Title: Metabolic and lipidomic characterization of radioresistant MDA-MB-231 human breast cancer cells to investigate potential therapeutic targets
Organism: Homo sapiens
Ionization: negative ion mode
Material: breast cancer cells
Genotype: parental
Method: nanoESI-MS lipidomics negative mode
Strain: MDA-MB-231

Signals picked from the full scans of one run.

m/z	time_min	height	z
581.3	1.01	3.8e3	-
592.5	1.01	3.7e3	-
550.3	1.01	3.6e3	-
864.7	1.01	3.5e3	-
634.9	1.01	2.8e3	-
804.7	1.01	2.5e3	-
886.2	1.01	2.4e3	-
581.9	1.02	3.7e3	-
784.1	1.02	3.5e3	-
861.6	1.02	4.5e3	-
591.4	1.02	3.6e3	-
776.5	1.02	3.2e3	-
533.0	1.02	3.1e3	-
558.5	1.02	6.1e3	-
789.8	1.02	4.3e3	-
818.7	1.02	2.9e3	-
883.5	1.02	2.8e3	-
812.7	1.02	2.6e3	-
1065.5	1.02	2.5e3	-
872.3	1.02	2.3e3	-
1066.8	1.02	3.2e3	-
762.6	1.02	3.0e3	1
623.3	1.02	2.7e3	-
640.2	1.02	2.5e3	-
820.5	1.02	2.4e3	1
872.6	1.02	2.3e3	-
791.7	1.02	2.3e3	-
807.7	1.03	6.4e3	1
608.2	1.03	5.6e3	-
836.5	1.03	4.1e3	1
792.5	1.03	2.7e3	-
845.6	1.03	2.4e3	1
777.6	1.03	2.4e3	-
1038.4	1.03	2.3e3	-
820.5	1.03	2.3e3	1
579.1	1.03	3.3e3	-
749.6	1.03	2.7e3	-
1067.0	1.03	2.6e3	-
534.4	1.03	4.4e3	-
540.2	1.03	3.7e3	1
